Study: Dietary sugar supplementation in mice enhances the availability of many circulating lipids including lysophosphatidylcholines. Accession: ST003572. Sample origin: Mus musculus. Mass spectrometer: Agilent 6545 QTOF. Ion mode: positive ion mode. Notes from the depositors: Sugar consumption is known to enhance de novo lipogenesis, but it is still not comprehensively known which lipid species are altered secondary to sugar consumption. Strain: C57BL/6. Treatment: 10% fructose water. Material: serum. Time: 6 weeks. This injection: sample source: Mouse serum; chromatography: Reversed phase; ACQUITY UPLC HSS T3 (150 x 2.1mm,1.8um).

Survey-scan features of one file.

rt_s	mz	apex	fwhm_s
929	783.6	1.8e3	9
930	542.4	6.5e2	6
930	805.5	3.8e2	3
930	224.9	3.4e2	3
931	543.4	4.7e2	3
931	804.6	7.6e2	12
932	502.4	1.0e3	5
932	565.5	3.8e2	3
932	440.4	2.8e2	5
932	486.4	5.9e2	5
933	784.6	5.9e2	10
933	551.5	5.9e2	5
934	464.4	4.6e2	5
934	716.4	3.8e2	5
938	445.4	8.0e2	11
939	528.4	4.7e2	22
939	484.4	3.2e2	4
939	708.5	5.7e2	5
940	660.5	3.3e2	5
940	716.4	3.0e2	7
940	740.6	6.1e2	7
941	744.5	5.8e2	3
942	778.5	8.2e2	10
943	430.4	4.0e2	10
943	744.5	6.1e2	2
943	793.5	4.5e2	4
943	864.5	3.7e2	8
944	484.4	3.8e2	11
944	901.5	3.7e2	5
944	923.5	2.7e2	3
945	779.5	3.3e2	7
945	744.6	6.6e2	5
945	758.6	6.0e2	13
945	354.4	4.5e2	3
946	777.6	4.3e2	7
946	864.6	1.1e3	3
946	1027.5	7.8e2	12
946	887.5	7.6e2	13
946	928.6	6.5e2	7
946	777.1	4.5e2	4
947	794.6	5.0e2	11
947	939.0	5.1e2	10
947	660.5	4.0e2	9
948	928.6	7.7e2	4
948	1274.8	3.5e2	6
948	716.4	2.9e2	3
948	1331.3	5.4e2	6
948	927.5	5.2e2	9
948	933.5	3.9e2	6
948	781.6	2.9e2	4
949	818.1	1.1e3	6
949	776.6	5.9e2	7
949	1265.8	5.4e2	5
949	1274.3	5.3e2	6
949	651.5	4.7e2	6
949	1319.8	4.5e2	5
949	1265.3	4.3e2	5
949	1220.8	4.0e2	4
949	817.6	1.1e3	7
949	850.6	7.0e2	9
949	1330.8	5.4e2	6
949	1330.3	3.9e2	4
949	1319.3	3.1e2	4
950	1634.6	1.0e3	6
950	184.1	8.6e2	8
950	826.0	4.2e2	4
950	1624.1	3.5e2	3
950	784.6	3.3e2	6
950	318.3	7.4e2	6
950	938.5	5.5e2	8
950	1341.8	4.8e2	6
950	1342.3	3.5e2	5
950	1260.8	3.5e2	2
951	1026.5	1.8e3	12
951	864.6	9.7e2	4
951	888.5	6.4e2	12
951	1266.3	4.9e2	5
951	851.6	3.1e2	8
951	1260.3	3.1e2	3
951	858.6	2.9e2	6
951	846.5	1.0e3	12
951	818.6	7.1e2	7
952	886.5	1.3e3	12
952	706.6	5.9e2	13
952	928.0	5.2e2	9
952	893.5	2.8e2	2
952	1048.5	7.2e2	13
952	1028.5	3.7e2	6
953	964.5	7.1e2	15
954	865.6	6.2e2	7
955	552.5	1.7e3	5
955	465.4	9.7e2	6
955	566.5	6.6e2	4
955	716.5	5.0e2	16
956	487.4	6.4e2	6
956	792.6	3.2e2	7
956	445.4	6.5e2	6
957	940.5	4.3e2	8
957	764.6	4.2e2	5
958	716.6	9.2e2	4
958	841.6	6.3e2	8
958	842.1	5.9e2	8
958	772.5	3.9e2	4
958	805.6	3.4e2	3
958	771.6	3.3e2	8
958	698.6	3.3e2	4
958	922.6	1.2e3	8
958	852.3	4.4e2	3
958	577.5	4.1e2	6
958	852.7	4.0e2	10
958	851.3	3.8e2	2
958	1053.5	3.3e2	4
958	202.9	3.2e2	7
959	870.5	1.2e3	7
959	548.5	4.3e2	4
959	1074.5	3.2e2	5
960	939.5	1.0e3	8
960	751.6	3.7e2	6
960	1030.5	8.2e2	6
960	923.6	6.2e2	8
960	1052.5	5.6e2	6
960	872.5	2.9e2	5
961	220.9	6.9e2	10
961	990.5	3.0e2	4
961	242.9	7.3e2	10
962	199.0	5.7e2	15
962	264.9	4.3e2	7
963	754.5	7.6e2	5
963	1107.5	5.0e2	3
963	1129.5	4.1e2	2
964	999.5	4.0e2	4
964	864.6	3.2e2	5
965	729.6	1.6e3	8
965	1085.5	5.5e2	9
965	440.4	2.9e2	3
966	283.3	8.3e2	20
966	703.6	7.2e2	5
966	770.6	6.3e2	9
966	836.6	3.9e2	11
966	792.6	1.0e3	3
967	429.4	1.5e3	12
967	284.3	4.1e2	7
967	625.6	3.7e2	7
967	908.6	3.3e2	3
967	988.7	1.7e3	5
967	925.5	9.3e2	6
967	766.6	7.3e2	7
967	757.6	3.2e2	4
968	528.4	3.9e2	11
968	858.6	8.7e2	10
969	630.5	7.7e2	6
969	1669.1	7.0e2	5
969	851.6	5.2e2	7
969	623.5	3.2e2	4
970	826.6	1.2e3	8
970	1691.1	4.8e2	5
970	1546.1	4.6e2	4
970	1614.1	2.9e2	4
970	184.1	1.2e3	7
970	767.5	3.5e2	5
971	840.6	1.3e3	9
971	786.5	1.2e3	7
971	794.1	9.1e2	6
972	1259.3	4.1e2	3
972	1258.8	3.6e2	2
972	1541.1	3.2e2	3
972	793.6	1.3e3	7
973	1195.8	1.1e3	5
973	1591.1	4.5e2	12
973	980.5	1.4e3	8
973	1586.1	1.2e3	5
973	1195.3	8.0e2	4
974	862.5	8.6e2	5
974	890.5	1.0e3	6
974	385.3	8.3e2	7
974	940.5	4.6e2	5
975	1002.5	6.8e2	7
975	1208.3	3.0e2	4
975	1208.8	3.7e2	4
976	603.5	1.6e3	6
976	817.6	9.0e2	6
976	220.9	3.7e2	5
976	1612.1	3.6e2	4
976	706.6	3.2e2	4
976	907.5	2.9e2	3
976	818.1	8.4e2	6
976	332.3	5.1e2	7
977	761.6	1.2e3	3
977	863.6	8.9e2	5
977	915.5	6.2e2	7
977	891.5	4.0e2	7
977	704.5	3.7e2	11
977	1007.5	2.9e2	3
977	723.6	1.1e3	3
977	885.5	1.1e3	5
977	880.6	9.9e2	7
977	705.6	5.8e2	8
978	700.6	1.8e3	2
978	846.5	1.1e3	8
978	898.6	9.5e2	7
978	793.1	8.9e2	7
978	821.6	7.7e2	8
978	1006.5	4.5e2	8
979	724.6	6.8e2	7
979	1562.1	5.0e2	9
979	1197.3	3.8e2	4
979	806.1	1.2e3	10
979	738.5	4.7e2	4
979	522.6	3.8e2	4
980	722.5	6.6e2	7
980	716.4	3.5e2	8
980	1541.1	1.6e3	7
980	1480.1	1.2e3	7
980	520.5	5.4e2	6
980	936.6	3.2e2	3
981	184.1	1.2e3	10
981	682.6	1.1e3	6
981	1588.1	8.9e2	7
981	1563.1	7.2e2	8
981	1482.1	5.1e2	5
981	1171.3	4.6e2	8
981	1209.8	3.4e2	5
981	1171.8	5.5e2	8
981	1148.3	3.3e2	4
981	795.6	3.0e2	4
981	1173.9	2.9e2	3
982	1184.8	1.4e3	7
982	1184.3	1.1e3	7
982	957.5	8.6e2	13
982	1563.6	5.2e2	6
982	1259.3	4.1e2	5
982	1227.8	2.9e2	3
982	770.1	1.8e3	8
982	1481.1	1.0e3	6
982	1538.6	1.0e3	5
982	782.1	8.3e2	11
982	1149.3	4.5e2	6
983	769.6	1.7e3	7
983	1258.8	5.0e2	6
983	1269.8	3.0e2	6
983	1185.3	8.2e2	7
983	1202.3	5.8e2	5
983	1258.3	3.4e2	4
983	1193.3	3.2e2	5
983	777.5	3.2e2	3
983	1247.8	3.1e2	7
984	1148.8	4.4e2	5
984	1193.8	4.3e2	7
984	958.5	4.0e2	11
984	1188.8	3.6e2	3
984	771.1	3.1e2	4
984	803.6	4.2e2	10
984	1201.8	3.1e2	5
985	723.6	1.0e3	2
985	879.5	3.6e2	8
985	978.5	9.4e2	15
985	1172.3	4.9e2	17
985	1127.2	3.3e2	2
986	1430.9	3.4e2	2
986	880.0	2.8e2	8
986	798.5	9.3e2	11
986	821.6	6.7e2	2
986	916.5	6.5e2	16
987	838.5	1.1e3	12
987	1428.9	7.5e2	7
988	1450.8	6.7e2	6
988	821.6	1.4e3	2
988	872.5	3.2e2	3
989	842.6	5.5e2	4
989	866.5	1.0e3	21
989	1000.5	4.5e2	12
990	332.3	4.6e2	6
991	660.5	4.9e2	77
991	807.1	4.2e2	4
992	874.6	1.5e3	7
992	1429.9	7.1e2	3
992	1542.1	6.9e2	5
992	842.6	6.5e2	6
992	764.6	6.3e2	5
992	722.5	4.3e2	11
992	791.6	1.8e3	14
992	678.6	6.6e2	3
992	982.5	6.5e2	11
992	1568.2	4.0e2	3
992	1026.5	3.1e2	4
992	942.5	2.9e2	3
993	762.5	1.6e3	6
993	1004.5	5.7e2	6
993	1172.8	5.6e2	3
993	1173.3	5.0e2	4
993	828.6	4.2e2	8
993	1198.4	4.1e2	3
993	783.1	3.6e2	5
993	889.6	1.8e3	2
993	891.5	1.4e3	20
993	802.6	7.4e2	5
993	1185.3	7.0e2	3
993	1185.9	6.8e2	4
993	599.5	5.9e2	2
993	731.6	4.3e2	5
993	711.5	3.7e2	4
993	843.6	3.4e2	3
994	794.1	1.2e3	10
994	812.6	1.0e3	6
994	806.1	5.0e2	7
994	1198.9	4.4e2	2
994	600.5	3.8e2	4
994	184.1	1.3e3	9
994	856.6	1.2e3	9
994	864.5	9.7e2	10
994	625.5	8.0e2	9
994	908.6	7.8e2	2
994	394.4	6.4e2	5
994	722.6	4.5e2	7
994	825.5	2.8e2	2
995	842.6	1.4e3	6
995	720.6	8.1e2	6
995	284.3	7.3e2	14
995	710.5	6.6e2	5
995	795.6	5.7e2	11
995	177.0	1.8e3	8
995	726.6	1.7e3	6
995	280.3	1.1e3	10
995	732.6	7.9e2	6
995	161.1	6.3e2	9
995	386.4	5.7e2	6
995	839.6	5.4e2	5
995	580.5	2.8e2	3
996	698.6	1.7e3	7
996	338.3	1.3e3	11
996	725.5	1.1e3	6
996	502.4	9.6e2	5
996	854.6	6.0e2	10
996	708.6	4.6e2	2
996	756.6	4.0e2	6
996	674.6	3.9e2	8
996	833.6	1.6e3	10
996	846.6	1.4e3	6
996	410.3	6.4e2	4
996	686.6	5.7e2	7
996	936.6	4.7e2	28
996	778.5	3.9e2	6
996	1109.5	3.2e2	2
997	619.4	1.5e3	5
997	838.6	8.6e2	8
997	727.6	7.4e2	7
997	479.4	6.9e2	7
997	641.5	6.9e2	6
997	933.5	5.8e2	6
997	935.6	4.5e2	5
997	773.9	4.4e2	3
997	559.5	3.3e2	3
997	746.5	2.9e2	4
997	283.3	1.7e3	13
997	256.3	1.3e3	13
997	829.6	1.1e3	9
997	199.0	1.1e3	9
997	159.0	1.1e3	9
997	582.5	7.8e2	4
997	930.6	5.3e2	5
997	704.5	4.6e2	32
998	409.3	1.9e3	5
998	214.9	4.9e2	3
998	673.6	8.7e2	11
998	383.3	7.5e2	7
998	558.5	7.1e2	7
998	385.3	6.0e2	7
999	220.9	8.1e2	24
999	732.6	6.3e2	5
999	857.6	5.5e2	10
999	775.5	4.2e2	6
999	744.5	2.9e2	4
999	818.6	1.7e3	5
999	596.5	8.0e2	5
999	1476.9	7.3e2	5
999	750.6	5.2e2	7
999	569.5	4.8e2	4
1000	846.5	8.2e2	8
1000	666.6	4.5e2	3
1000	339.3	4.1e2	9
1000	738.5	7.9e2	5
1000	1454.9	7.7e2	6
1000	774.5	3.9e2	4
1000	898.6	3.7e2	7
1000	819.1	3.6e2	7
1001	575.5	4.2e2	4
1001	469.4	2.9e2	2
1001	535.4	4.1e2	3
1001	915.5	4.1e2	9
1003	818.6	1.7e3	4
1004	760.5	4.4e2	151
1004	1026.5	3.6e2	7
1005	264.9	4.1e2	7
1005	874.6	1.6e3	8
1005	842.6	5.5e2	7
1005	440.4	3.1e2	5
1006	358.3	7.2e2	5
1007	793.6	7.8e2	5
1008	788.5	9.0e2	4
1008	283.3	7.1e2	9
